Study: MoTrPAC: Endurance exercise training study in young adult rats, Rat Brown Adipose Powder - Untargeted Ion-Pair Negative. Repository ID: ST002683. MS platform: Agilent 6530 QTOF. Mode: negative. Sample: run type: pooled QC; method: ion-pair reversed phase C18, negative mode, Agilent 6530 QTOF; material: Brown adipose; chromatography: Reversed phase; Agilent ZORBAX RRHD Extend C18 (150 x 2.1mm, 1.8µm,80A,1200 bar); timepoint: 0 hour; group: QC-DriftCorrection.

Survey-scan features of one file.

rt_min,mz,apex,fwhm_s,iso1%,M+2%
9.32,613.140,2.0e5,5,25,6
9.32,824.176,1.4e4,5,-,-
9.32,1035.211,1.3e4,4,-,-
9.33,815.106,1.3e4,5,27,-
9.35,604.070,7.7e4,5,19,-
9.35,798.065,1.8e4,5,24,9
9.37,565.048,3.6e5,6,17,5
9.37,587.030,2.2e4,6,22,6
9.38,839.092,2.1e4,8,31,11
9.40,982.992,6.2e5,4,21,4
9.40,980.017,3.3e5,4,22,5
9.40,1172.129,5.6e4,6,40,15
9.40,1194.111,2.2e4,6,37,14
9.40,1054.015,2.0e4,4,-,-
9.40,133.015,1.4e4,5,-,-
9.42,606.075,1.5e6,6,20,5
9.42,628.056,9.6e4,7,22,6
9.43,713.034,1.7e4,8,19,9
9.45,535.038,2.6e4,6,19,6
9.50,146.966,1.7e4,21,-,-
9.55,588.075,6.5e4,6,20,7
9.58,618.086,3.1e4,5,25,8
9.65,643.042,4.8e4,6,19,6
9.65,1139.117,4.3e4,5,38,15
9.65,665.023,1.9e4,6,18,-
9.65,1161.098,1.8e4,5,34,12
9.67,558.065,6.2e5,6,19,5
9.67,1117.135,5.4e4,5,40,13
9.67,580.046,3.1e4,6,23,7
9.67,665.065,2.1e4,6,23,13
9.68,590.091,1.5e4,8,21,-
9.70,1001.088,1.2e4,5,32,12
9.72,442.018,3.1e4,6,15,-
9.73,402.997,1.5e4,6,12,-
9.78,742.070,1.7e5,5,26,7
9.78,357.090,9.9e4,5,15,7
9.78,620.021,1.8e4,6,18,7
9.80,840.037,8.2e4,5,28,12
9.80,455.058,3.0e4,5,16,11
9.80,959.986,1.6e4,5,32,-
9.80,862.019,1.4e4,4,24,12
9.82,938.004,2.9e4,4,24,16
9.82,96.961,2.0e4,7,-,-
9.85,762.086,1.1e5,5,26,13
9.85,784.068,4.9e4,5,26,13
9.85,882.036,2.6e4,4,28,18
9.87,194.928,1.4e4,6,-,-
9.88,664.119,1.5e6,6,26,6
9.88,686.100,6.8e4,5,26,7
9.88,1004.114,1.6e4,5,37,13
9.90,523.990,1.9e4,6,14,-
9.90,338.989,1.9e4,6,10,-
9.92,1091.147,1.3e5,5,40,15
9.92,1113.128,3.8e4,5,37,16
9.92,766.019,3.0e4,5,23,6
9.93,426.023,6.4e5,7,14,3
9.93,853.053,2.1e5,5,27,7
9.93,572.081,1.7e5,6,19,6
9.93,448.005,3.0e4,7,15,3
9.93,542.070,2.7e4,6,21,5
9.93,999.110,2.6e4,5,31,13
9.95,875.034,5.6e4,6,27,9
9.95,511.000,5.1e4,7,14,4
9.95,897.017,1.6e4,6,31,7
10.02,191.020,1.5e4,7,-,-
10.07,662.157,1.5e5,6,27,-
10.08,684.139,2.3e4,6,31,17
10.20,942.247,1.4e4,6,43,16
10.42,285.073,1.8e4,5,13,-
10.43,303.084,3.6e4,5,11,3
10.43,325.065,1.5e4,5,16,-
10.52,146.966,1.9e4,35,-,-
10.55,408.130,2.5e5,6,22,4
10.55,345.134,1.0e5,6,23,-
10.55,691.274,1.0e5,5,45,13
10.55,61.989,4.4e4,7,-,-
10.55,445.059,4.0e4,5,35,7
10.55,430.111,2.7e4,6,21,-
10.60,410.146,1.3e4,6,18,-
10.60,612.947,1.2e4,11,15,6
10.62,443.126,1.3e4,5,15,-
10.63,622.991,2.2e4,6,16,5
10.63,707.967,1.4e4,6,19,10
10.65,579.027,4.3e5,6,18,5
10.65,601.009,7.1e4,6,20,5
10.65,1181.041,1.8e4,5,42,17
10.65,1159.059,1.4e4,5,35,13
10.65,685.986,1.3e4,6,21,-
10.67,771.117,1.3e4,5,28,9
10.68,686.141,1.6e5,6,27,10
10.68,708.123,1.5e4,5,32,15
10.73,784.151,6.1e5,6,33,9
10.73,991.210,1.1e5,5,39,20
10.73,806.132,6.0e4,8,34,9
10.73,1013.191,2.4e4,8,42,20
10.73,869.127,2.1e4,8,36,9
10.73,891.109,1.5e4,8,40,12
10.81,482.961,1.5e4,25,14,5
10.88,766.067,1.3e4,4,25,-
10.90,744.085,6.2e4,8,27,7
10.90,728.154,1.4e4,5,26,11
10.96,505.990,1.0e6,9,14,4
10.96,1012.985,2.8e5,7,26,8
10.96,1034.966,7.9e4,10,28,9
10.96,1050.932,3.5e4,8,31,11
10.96,603.957,2.5e4,7,16,6
10.96,606.931,1.3e4,10,16,8
11.00,1065.896,3.6e4,9,30,11
11.01,527.971,7.0e4,16,15,5
11.03,1056.948,2.1e4,13,-,-
11.03,558.900,1.5e4,8,20,5
11.06,612.948,1.6e4,14,-,-
11.08,982.992,6.7e5,4,23,3
11.08,980.017,3.0e5,4,22,4
11.23,130.944,3.2e4,11,-,-
11.23,132.924,1.3e4,11,-,-
11.25,124.984,2.4e5,10,-,-
11.26,61.989,7.8e5,10,-,-
11.26,326.194,3.3e5,10,16,3
11.28,1124.086,2.2e4,9,42,23
11.30,1137.120,1.4e4,7,41,22
11.31,1071.177,5.6e5,6,41,20
11.31,1093.157,1.3e5,7,40,20
11.31,535.085,9.8e4,6,37,-
11.31,1115.139,3.4e4,7,43,20
11.31,1082.167,2.6e4,5,82,-
11.38,766.106,1.4e6,6,27,10
11.38,788.087,2.0e5,7,26,10
11.40,873.064,2.7e4,8,37,16
11.40,810.069,2.4e4,8,29,13
11.41,895.046,1.9e4,8,30,12
11.50,808.117,1.5e5,5,28,11
11.50,830.099,3.4e4,6,32,13
11.55,372.214,1.7e4,6,20,-
11.65,1122.188,1.3e4,6,43,21
11.85,402.298,2.6e4,7,24,-
11.85,399.323,2.2e4,6,23,6
12.15,217.004,1.4e4,11,8,-
12.18,836.151,2.4e4,6,30,12
12.20,225.927,2.2e4,19,-,-
12.46,850.164,1.4e4,7,37,12
12.64,512.269,1.7e4,6,36,-
12.66,514.284,1.6e4,7,31,12
12.69,982.992,3.7e5,4,21,4
12.69,980.017,1.6e5,4,23,4
13.18,356.172,3.0e4,5,17,-
13.18,293.176,2.5e4,5,19,-
13.46,514.284,9.0e4,5,34,12
13.46,599.262,2.6e4,5,30,13
13.48,473.218,4.1e4,5,28,-
13.48,558.328,1.8e4,6,31,-
13.56,241.145,9.5e4,6,14,-
13.56,197.155,1.7e4,6,15,-
13.64,448.174,1.4e4,5,-,-
13.66,542.333,5.1e4,5,34,-
13.66,539.359,2.9e4,5,39,-
13.69,277.181,6.2e4,4,19,-
13.73,741.808,1.3e4,77,-,-
13.78,542.334,8.3e5,5,34,6
13.78,539.359,4.9e5,5,34,8
13.78,571.854,1.7e4,79,-,-
13.79,146.966,2.9e4,86,-,-
13.83,656.831,1.4e4,73,-,-
13.89,287.121,1.3e4,5,-,-
13.91,367.212,1.9e4,5,-,-
13.91,486.876,1.3e4,81,-,-
13.92,59.014,2.2e4,12,-,-
13.97,498.288,1.3e4,5,-,-
14.12,571.834,1.5e4,12,-,-
14.16,470.245,1.8e4,12,-,-
14.16,656.808,1.5e4,12,-,-
14.17,327.185,1.7e4,12,-,-
14.17,741.782,1.4e4,12,-,-
14.19,911.721,1.2e4,19,-,-
14.22,501.277,3.9e4,6,28,-
14.22,486.853,1.5e4,19,-,-
14.22,741.774,1.4e4,19,-,-
14.22,564.272,1.3e4,4,-,-
14.24,571.827,1.6e4,22,-,-
14.26,146.961,2.8e4,49,-,-
14.31,656.801,1.4e4,21,-,-
14.32,826.748,1.3e4,19,-,-
14.39,265.137,1.2e5,5,13,5
14.39,529.331,2.1e4,6,23,-
14.44,297.142,3.5e5,9,18,5
14.44,722.013,1.4e4,10,28,11
14.46,982.955,2.0e5,5,35,7
14.46,979.981,8.2e4,5,24,10
14.46,561.336,4.4e4,9,31,11
14.46,382.116,3.7e4,9,19,7
14.46,552.065,2.0e4,9,23,12
14.46,467.090,2.0e4,9,22,11
14.46,637.039,2.0e4,10,23,9
14.54,205.152,2.4e4,5,-,-
14.59,309.164,1.9e4,5,-,-
14.61,661.254,4.0e4,5,28,9
14.64,313.161,4.8e4,10,20,-
14.64,576.361,3.3e4,9,32,-
14.64,566.085,2.7e4,10,-,-
14.64,279.155,2.6e4,5,-,-
14.64,730.282,1.3e4,4,-,-
14.66,311.160,8.5e5,5,-,-
14.66,301.158,4.7e4,5,28,-
14.66,361.178,4.6e4,5,28,-
14.66,736.038,1.5e4,12,21,14
14.69,575.359,9.9e4,10,-,-
14.69,421.217,9.5e4,4,23,8
14.69,481.112,3.5e4,10,21,9
14.69,651.062,2.2e4,12,22,11
14.69,353.192,1.4e4,5,-,-
14.71,312.164,1.8e5,10,-,-
14.71,396.136,7.8e4,10,22,-
14.71,645.310,2.4e4,8,-,-
14.71,623.329,2.2e4,8,44,-
14.71,199.166,2.1e4,5,-,-
14.71,815.261,1.4e4,8,43,-
14.76,619.278,2.6e5,5,32,7
14.76,704.253,4.7e4,5,34,10
14.76,789.229,2.4e4,6,29,-
14.76,874.205,1.6e4,5,32,-
14.77,507.263,1.5e4,5,-,-
14.81,595.277,7.3e4,4,31,7
14.81,568.258,1.7e4,5,39,-
14.81,680.253,1.5e4,4,-,-
14.86,326.193,2.2e5,31,-,-
14.86,500.279,8.3e4,6,29,6
14.86,410.162,4.7e4,12,22,7
14.86,327.191,4.4e4,15,19,3
14.86,386.237,3.5e4,4,21,-
14.86,555.304,1.8e4,5,26,-
14.86,580.117,1.7e4,11,25,-
14.86,585.256,1.6e4,4,-,-
14.86,520.268,1.6e4,4,-,-
14.87,325.185,5.9e5,12,-,-
14.87,589.390,6.1e4,12,37,12
14.87,293.179,4.8e4,4,18,-
14.87,507.273,4.3e4,5,24,5
14.87,653.301,1.6e4,8,34,-
14.89,578.347,6.5e4,5,35,8
14.89,476.279,4.5e4,5,27,-
14.89,844.517,1.7e4,6,48,22
14.91,581.322,1.3e5,5,29,8
14.91,666.299,2.0e4,5,30,-
14.92,665.095,1.3e4,11,24,-
14.94,524.279,5.6e4,5,30,-
14.94,495.140,2.2e4,12,25,-
14.94,572.318,1.5e4,6,36,-
14.96,629.321,3.9e4,5,37,10
14.96,621.305,2.0e4,6,33,-
14.96,626.347,1.9e4,6,41,-
14.96,570.301,1.5e4,4,-,-
14.97,548.319,3.5e4,5,28,-
14.97,585.256,2.2e4,5,31,-
14.97,868.518,1.5e4,4,54,-
14.97,279.233,1.4e4,6,25,-
14.99,605.321,2.2e5,5,31,7
14.99,500.279,1.4e5,5,27,5
14.99,602.346,1.2e5,5,32,7
14.99,690.299,2.6e4,6,36,9
14.99,775.276,1.3e4,4,34,-
15.01,571.289,2.0e5,5,30,7
15.01,656.266,2.4e4,5,24,5
15.02,718.417,3.2e4,5,44,14
15.02,948.370,1.5e4,5,46,21
15.04,581.321,4.0e5,5,28,6
15.04,578.346,2.2e5,5,31,6
15.04,476.278,8.4e4,5,30,5
15.04,1100.652,3.0e4,5,62,22
15.04,561.255,1.3e4,6,31,-
15.06,666.298,4.0e4,6,35,7
15.06,836.253,2.3e4,6,32,9
15.06,751.275,2.0e4,6,29,11
15.06,921.231,1.3e4,7,37,11
15.07,362.237,3.9e4,4,22,7
15.07,509.289,2.0e4,5,32,-
15.09,698.287,1.9e5,5,38,10
15.09,695.312,1.4e5,5,41,10
15.09,339.200,1.3e5,12,22,6
15.09,1028.337,3.5e4,7,48,18
15.09,337.206,1.4e4,5,26,-
15.09,603.404,1.3e4,12,35,-
15.11,597.305,1.0e5,5,30,8
15.11,483.273,2.3e4,5,29,8
15.11,682.282,1.9e4,5,28,-
15.11,526.294,1.6e4,5,36,-
15.14,557.321,1.6e5,5,26,6
15.14,554.346,6.8e4,5,29,-
15.14,595.385,2.1e4,6,37,-
15.14,727.276,1.6e4,6,30,-
15.16,642.298,2.6e4,5,19,-
15.16,812.253,1.6e4,6,27,-
15.17,388.252,4.4e4,5,25,6
15.17,522.284,2.0e4,5,34,-
15.19,509.288,3.8e4,5,29,6
15.19,381.231,1.2e4,4,-,-
15.24,524.319,6.9e4,5,26,-
15.24,478.294,4.4e4,5,28,-
15.24,301.217,3.4e4,4,20,-
15.24,255.233,3.0e4,6,16,-
15.24,546.302,2.5e4,5,29,-
15.24,607.337,1.8e4,6,28,10
15.24,527.337,1.6e4,6,-,-
15.26,583.337,7.2e4,5,26,9
15.26,580.363,3.7e4,5,37,-
15.26,544.328,2.7e4,5,33,-
15.29,452.279,1.5e5,5,22,5
15.29,537.257,1.8e4,5,31,-
15.31,277.218,9.8e4,5,21,3
15.31,947.612,3.4e4,4,56,17
15.31,639.325,2.9e4,6,30,8
15.31,772.551,2.3e4,4,57,15
15.32,557.323,8.6e5,7,29,6
15.32,554.348,6.9e5,6,30,6
15.32,227.202,1.8e5,5,15,2
15.32,1052.655,1.5e5,6,55,20
15.32,642.299,6.6e4,8,-,-
15.32,1137.632,4.1e4,6,57,21
15.32,722.535,3.9e4,5,47,12
15.32,1049.680,3.5e4,5,59,18
15.32,636.350,2.7e4,6,32,8
15.32,312.178,1.5e4,4,-,-
15.32,309.205,1.2e4,5,25,-
15.34,146.966,5.6e4,34,-,-
15.36,812.254,2.8e4,9,31,9
15.36,727.277,2.2e4,9,31,8
15.36,281.249,1.7e4,7,23,-
15.36,897.232,1.5e4,9,31,10
15.37,599.321,4.8e4,5,-,-
15.37,550.335,3.1e4,6,25,10
15.37,619.319,2.2e4,6,31,13
15.39,973.626,2.2e4,5,50,20
15.41,478.295,3.3e5,5,26,-
15.41,563.272,4.7e4,5,29,6
15.41,648.249,2.1e4,6,29,-
15.41,560.300,1.3e4,4,27,-
15.42,999.642,1.7e4,5,66,20
15.42,1030.353,1.5e4,8,49,21
15.42,733.227,1.4e4,6,29,-
15.44,583.337,1.9e5,6,31,7
15.44,580.363,1.1e5,6,34,7
15.44,668.314,2.5e4,6,42,10
15.44,528.310,1.5e4,5,36,-
15.46,253.218,1.9e5,5,19,-
15.46,838.269,1.6e4,7,32,9
15.46,338.195,1.5e4,6,-,-
15.47,335.221,1.6e4,5,21,-
15.49,327.234,2.1e5,5,25,3
15.49,412.211,1.8e4,5,26,-
15.49,409.237,1.3e4,5,37,-
15.52,939.231,2.1e4,7,31,10
15.54,599.321,1.3e6,6,30,7
15.54,684.298,1.5e5,6,31,8
15.54,769.275,5.5e4,6,33,8
15.54,681.324,3.2e4,5,40,9
15.54,854.253,3.2e4,7,35,11
15.55,436.284,7.0e4,5,22,5
15.55,1024.208,1.4e4,7,36,14
15.59,303.234,8.0e5,5,24,3
15.59,388.211,6.8e4,5,21,4
15.59,385.236,4.0e4,5,26,5
15.59,629.455,2.5e4,5,48,11
15.59,607.473,2.2e4,4,44,13
15.59,541.326,2.1e4,7,26,8
15.60,473.283,4.9e4,5,28,-
15.62,524.300,5.7e4,5,25,8
15.62,609.277,1.2e4,5,33,-
15.64,390.269,4.0e4,4,23,7
15.64,568.362,1.6e4,6,34,-
15.65,462.299,3.7e4,6,27,10
15.65,571.337,3.3e4,6,33,10
15.65,511.305,2.0e4,5,31,-
15.67,595.319,2.5e4,5,37,10
15.67,241.217,1.4e4,5,18,-
15.69,279.233,1.9e6,5,21,2
15.69,559.474,1.1e5,5,39,9
15.69,364.211,1.0e5,6,24,3
15.69,361.236,8.5e4,6,22,4
15.69,581.456,7.8e4,5,38,10
15.69,299.259,1.4e4,5,18,-
15.69,446.214,1.4e4,6,23,-
15.72,656.832,1.2e4,22,-,-
15.75,329.249,1.6e5,5,23,4
15.77,480.310,2.7e4,6,27,-
15.77,621.335,1.7e4,5,-,-
15.79,585.353,2.2e5,6,31,6
15.79,582.378,8.9e4,6,32,7
15.79,670.330,3.8e4,6,30,8
15.79,755.308,2.7e4,7,29,9
15.80,840.285,2.6e4,7,38,9
15.80,925.263,2.0e4,8,31,11
15.80,1010.240,1.3e4,8,32,14
15.82,267.233,2.0e4,6,23,-
15.84,952.403,1.9e4,5,44,19
15.84,415.307,1.3e4,5,32,-
15.85,59.015,1.7e4,8,-,-
15.87,389.302,1.3e4,4,-,-
15.89,741.809,1.5e4,22,-,-
15.89,571.854,1.4e4,23,-,-
15.94,305.249,9.0e4,5,24,4
15.94,552.350,4.3e4,5,28,-
